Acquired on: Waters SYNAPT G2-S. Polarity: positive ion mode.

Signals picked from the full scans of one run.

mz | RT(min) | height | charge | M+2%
728.024 | 9.74 | 2.4e3 | - | -
389.115 | 9.74 | 1.1e3 | - | -
721.001 | 9.74 | 9.9e2 | - | -
152.037 | 9.74 | 8.6e2 | - | -
478.987 | 9.74 | 8.2e2 | 2 | -
489.018 | 9.74 | 7.3e2 | - | -
134.993 | 9.74 | 6.5e2 | - | -
352.998 | 9.74 | 6.4e2 | - | -
195.050 | 9.76 | 2.5e3 | - | -
418.515 | 9.76 | 2.4e3 | - | -
171.032 | 9.76 | 1.2e3 | - | -
265.019 | 9.76 | 9.4e2 | - | -
116.070 | 9.76 | 8.3e2 | - | -
328.021 | 9.76 | 7.1e2 | - | -
680.998 | 9.78 | 1.1e3 | 2 | -
240.042 | 9.78 | 1.0e3 | - | -
682.498 | 9.78 | 9.4e2 | 2 | -
241.038 | 9.78 | 7.9e2 | - | -
599.056 | 9.78 | 7.4e2 | - | -
752.497 | 9.78 | 5.7e2 | - | -
586.986 | 9.78 | 4.5e2 | - | -
719.002 | 9.79 | 2.2e3 | - | -
273.046 | 9.79 | 1.6e3 | - | -
445.984 | 9.79 | 1.4e3 | - | -
466.953 | 9.79 | 7.9e2 | 1 | 48
196.010 | 9.79 | 7.5e2 | - | -
143.037 | 9.79 | 7.2e2 | - | -
789.994 | 9.79 | 7.1e2 | 2 | -
193.016 | 9.79 | 5.5e2 | - | -
274.043 | 9.81 | 1.2e3 | - | -
211.045 | 9.81 | 9.5e2 | - | -
477.987 | 9.81 | 9.0e2 | - | -
196.014 | 9.81 | 8.7e2 | - | -
140.056 | 9.83 | 1.7e3 | - | -
170.036 | 9.83 | 1.4e3 | - | -
585.983 | 9.83 | 1.1e3 | 2 | -
419.515 | 9.83 | 1.0e3 | - | -
621.527 | 9.83 | 9.0e2 | - | -
652.486 | 9.83 | 8.0e2 | - | -
392.019 | 9.83 | 6.4e2 | - | -
197.029 | 9.83 | 5.2e2 | - | -
574.001 | 9.83 | 5.1e2 | - | -
681.060 | 9.83 | 4.6e2 | - | -
694.483 | 9.83 | 4.5e2 | - | -
168.998 | 9.83 | 4.4e2 | - | -
176.019 | 9.85 | 2.3e3 | - | -
846.508 | 9.85 | 1.8e3 | 2 | -
681.998 | 9.85 | 1.6e3 | - | -
125.008 | 9.85 | 1.5e3 | - | -
836.522 | 9.85 | 1.4e3 | - | -
835.522 | 9.85 | 1.2e3 | - | -
143.019 | 9.85 | 1.1e3 | - | -
653.981 | 9.85 | 1.1e3 | 2 | -
187.027 | 9.85 | 1.1e3 | - | -
788.996 | 9.85 | 9.6e2 | 2 | -
691.983 | 9.85 | 9.0e2 | 2 | -
584.985 | 9.85 | 8.8e2 | 2 | -
787.999 | 9.85 | 8.5e2 | - | -
799.986 | 9.85 | 7.1e2 | 2 | -
347.029 | 9.85 | 6.5e2 | - | -
392.024 | 9.85 | 6.4e2 | - | -
209.014 | 9.85 | 6.0e2 | - | -
122.045 | 9.85 | 5.8e2 | - | -
128.025 | 9.85 | 5.5e2 | - | -
334.952 | 9.85 | 5.1e2 | - | -
152.019 | 9.85 | 5.1e2 | - | -
505.127 | 9.85 | 5.0e2 | - | -
440.484 | 9.86 | 2.5e3 | - | -
654.978 | 9.86 | 2.3e3 | 2 | -
547.482 | 9.86 | 2.2e3 | 2 | -
339.004 | 9.86 | 2.0e3 | - | -
192.014 | 9.86 | 1.9e3 | - | -
186.031 | 9.86 | 1.8e3 | - | -
148.024 | 9.86 | 1.8e3 | - | -
546.982 | 9.86 | 1.7e3 | - | -
749.994 | 9.86 | 1.5e3 | 2 | -
215.004 | 9.86 | 1.4e3 | - | -
151.041 | 9.86 | 1.1e3 | - | -
311.101 | 9.86 | 1.0e3 | - | -
277.003 | 9.86 | 9.5e2 | - | -
340.006 | 9.86 | 8.5e2 | - | -
226.489 | 9.86 | 8.3e2 | - | -
140.988 | 9.86 | 8.2e2 | - | -
489.972 | 9.86 | 6.8e2 | 2 | -
703.024 | 9.86 | 6.4e2 | - | -
489.474 | 9.86 | 6.2e2 | - | -
102.009 | 9.86 | 6.2e2 | - | -
295.014 | 9.86 | 5.8e2 | - | -
840.026 | 9.86 | 5.8e2 | - | -
341.002 | 9.86 | 5.8e2 | - | -
663.972 | 9.86 | 5.2e2 | - | -
378.982 | 9.86 | 5.2e2 | - | -
725.989 | 9.86 | 5.2e2 | - | -
245.124 | 9.86 | 5.1e2 | - | -
142.053 | 9.86 | 4.7e2 | - | -
787.001 | 9.86 | 4.5e2 | - | -
233.014 | 9.86 | 4.4e2 | - | -
109.013 | 9.88 | 2.5e3 | - | -
127.024 | 9.88 | 2.5e3 | - | -
332.986 | 9.88 | 2.4e3 | - | -
